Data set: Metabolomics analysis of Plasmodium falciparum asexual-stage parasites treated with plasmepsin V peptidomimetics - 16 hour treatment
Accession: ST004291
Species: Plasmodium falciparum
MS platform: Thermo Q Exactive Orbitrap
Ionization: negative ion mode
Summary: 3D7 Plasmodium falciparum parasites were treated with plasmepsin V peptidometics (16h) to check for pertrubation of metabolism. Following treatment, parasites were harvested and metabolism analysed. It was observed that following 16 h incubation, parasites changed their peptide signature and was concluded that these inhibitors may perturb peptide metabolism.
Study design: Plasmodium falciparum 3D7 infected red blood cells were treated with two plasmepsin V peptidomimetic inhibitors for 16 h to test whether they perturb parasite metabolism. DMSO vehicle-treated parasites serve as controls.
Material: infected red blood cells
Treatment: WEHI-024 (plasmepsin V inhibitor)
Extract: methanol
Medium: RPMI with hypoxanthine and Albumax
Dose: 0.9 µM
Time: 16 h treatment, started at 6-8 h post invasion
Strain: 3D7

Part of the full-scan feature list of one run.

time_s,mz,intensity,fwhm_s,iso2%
509,1089.638,5.6e4,13,-
510,122.952,1.2e5,6,-
510,686.281,9.5e4,23,-
510,290.029,8.1e4,5,-
510,188.963,7.3e4,17,-
510,1116.640,6.9e4,33,-
510,184.940,5.9e4,6,-
510,195.033,5.8e4,12,-
511,825.730,1.9e5,124,-
511,313.918,1.5e5,96,-
511,652.817,8.3e4,10,-
511,100.978,7.7e4,5,-
511,667.925,6.6e4,3,-
511,547.827,5.5e4,14,-
511,207.139,5.3e4,11,-
512,633.298,8.0e4,9,-
512,185.082,5.7e4,14,-
512,760.095,5.6e4,8,-
512,972.687,5.0e4,12,-
513,146.980,1.2e5,46,-
513,866.720,9.2e4,9,-
513,864.737,8.1e4,9,-
513,747.789,7.1e4,9,-
513,800.774,6.2e4,9,-
513,206.930,5.7e4,7,-
513,162.967,5.0e4,6,-
513,908.709,2.9e5,121,-
513,833.744,8.7e4,23,-
513,122.958,8.5e4,7,-
513,746.754,7.8e4,8,-
513,154.087,6.0e4,48,-
513,91.022,5.8e4,9,-
514,939.706,6.6e4,6,-
514,702.792,6.2e4,12,-
514,717.447,6.1e4,12,-
514,683.774,5.8e4,8,-
515,249.055,1.2e5,18,-
515,772.747,7.6e4,6,-
515,661.453,5.6e4,11,-
515,212.075,5.4e4,5,-
515,932.695,5.3e4,11,-
516,208.954,1.5e5,115,-
516,188.957,1.4e5,78,-
516,100.993,7.4e4,18,-
516,91.639,7.1e4,7,-
516,130.087,6.7e4,9,-
517,1003.673,1.1e5,8,-
517,273.925,8.9e4,9,-
517,652.790,7.2e4,6,-
517,142.982,6.5e4,10,-
517,188.917,5.8e4,13,-
518,754.085,1.8e5,27,-
518,613.300,1.2e5,5,-
518,970.691,1.1e5,69,-
518,442.863,9.5e4,35,-
518,614.803,8.8e4,12,-
518,163.964,6.6e4,8,-
518,655.291,6.0e4,15,-
518,700.483,5.1e4,14,-
519,188.954,1.2e5,60,-
519,663.807,1.0e5,8,-
519,557.294,8.2e4,13,-
519,979.344,7.3e4,5,-
519,1056.656,6.5e4,7,-
520,295.405,1.2e5,15,-
520,515.851,9.9e4,6,-
520,1001.333,8.2e4,10,-
520,119.050,6.5e4,6,-
520,188.907,5.7e4,11,-
521,966.014,7.6e4,13,-
521,1049.985,7.0e4,9,-
521,732.429,6.6e4,8,-
522,789.407,1.5e5,13,-
522,580.316,7.2e4,10,-
523,91.639,7.4e4,11,-
523,878.210,6.4e4,9,-
524,792.747,6.5e4,15,-
525,122.952,9.8e4,6,-
525,919.701,6.2e4,11,-
526,895.369,1.3e5,5,-
526,643.798,1.1e5,9,-
526,855.729,1.1e5,11,-
526,813.736,9.0e4,21,-
526,822.754,8.8e4,8,-
526,228.894,7.9e4,9,-
526,420.878,5.4e4,9,-
527,886.728,1.2e5,6,-
527,122.957,9.0e4,19,-
527,992.688,6.1e4,7,-
527,122.000,6.0e4,14,-
528,838.060,1.2e5,44,-
528,495.841,1.0e5,25,-
528,746.755,7.7e4,4,-
528,96.970,5.6e4,9,-
528,732.764,5.5e4,11,-
529,228.908,1.0e5,15,-
529,100.978,8.1e4,13,-
530,739.262,1.0e5,20,-
530,661.449,7.0e4,7,-
530,1107.298,6.5e4,14,-
530,188.962,6.3e4,11,-
530,122.980,5.6e4,7,-
530,641.826,5.3e4,14,-
531,758.781,9.4e4,8,-
531,683.775,8.2e4,4,-
531,724.777,7.3e4,5,-
532,873.382,1.0e5,30,-
532,694.808,9.7e4,7,-
532,972.685,8.8e4,10,-
532,403.089,6.6e4,11,-
532,842.765,6.5e4,6,-
532,130.051,5.2e4,17,-
533,613.801,1.8e5,121,-
533,524.868,5.3e4,6,-
533,314.127,5.1e4,10,-
533,360.129,2.4e5,13,-
533,860.049,1.3e5,14,-
533,188.907,1.1e5,5,-
533,122.984,1.0e5,10,-
533,1142.619,8.2e4,26,-
533,130.087,6.3e4,8,-
534,648.119,9.0e4,6,-
534,100.993,6.9e4,38,-
534,906.737,5.9e4,22,-
535,696.777,2.0e5,104,-
535,381.107,1.5e5,13,-
535,1037.659,5.1e4,11,-
535,1015.675,5.0e4,5,-
535,817.399,4.9e4,8,-
536,295.406,1.2e5,24,-
536,228.895,8.6e4,5,-
536,91.639,7.0e4,19,-
536,666.781,6.0e4,4,-
536,932.694,5.5e4,9,-
536,767.749,5.2e4,8,-
536,1056.653,4.7e4,6,-
537,179.561,1.3e5,9,-
537,100.998,1.2e5,10,-
537,772.248,1.0e5,7,-
537,228.975,9.6e4,5,-
537,141.982,7.2e4,6,-
537,144.995,6.5e4,11,-
537,188.962,6.5e4,16,-
537,185.112,5.9e4,18,-
538,876.692,5.6e4,19,-
540,343.072,1.7e5,12,-
540,145.979,1.3e5,129,-
540,122.977,7.6e4,23,-
540,984.176,6.9e4,7,-
540,110.976,5.5e4,8,-
540,738.113,5.1e4,7,-
541,716.791,1.1e5,7,-
541,769.773,1.0e5,5,-
541,811.764,5.0e4,17,-
541,162.967,4.7e4,21,-
542,931.694,1.2e5,34,-
542,122.958,9.7e4,26,-
542,100.979,8.8e4,18,-
542,171.033,7.6e4,10,-
542,557.842,7.6e4,13,-
543,897.709,2.4e5,119,-
543,1089.638,8.0e4,8,-
543,377.983,7.5e4,33,-
543,344.076,5.1e4,5,-
544,613.299,9.5e4,26,-
545,792.246,6.9e4,10,-
545,150.998,4.6e4,10,-
546,739.762,8.2e4,5,-
546,284.268,5.8e4,15,-
547,101.989,1.5e5,113,-
547,535.311,8.5e4,10,-
547,231.044,7.6e4,10,-
547,339.200,6.9e4,10,-
547,119.050,6.1e4,7,-
548,134.047,1.4e5,14,-
548,895.370,9.3e4,22,-
548,580.314,8.2e4,6,-
548,845.230,7.8e4,12,-
548,683.775,6.6e4,10,-
548,548.825,6.4e4,10,-
548,1085.308,5.4e4,18,-
549,1142.618,9.0e4,8,-
549,188.909,8.7e4,9,-
549,122.952,7.0e4,9,-
549,228.888,6.2e4,17,-
549,972.685,6.1e4,5,-
550,312.011,1.3e5,99,-
550,727.782,8.5e4,10,-
550,100.999,7.7e4,6,-
550,655.159,7.7e4,6,-
550,966.014,7.4e4,10,-
550,228.894,7.4e4,12,-
550,228.976,6.9e4,12,-
550,772.747,5.2e4,17,-
550,227.202,5.1e4,9,-
551,228.908,7.9e4,7,-
551,1001.333,7.7e4,9,-
551,495.842,7.6e4,23,-
551,325.904,5.1e4,8,-
552,102.990,1.1e5,40,-
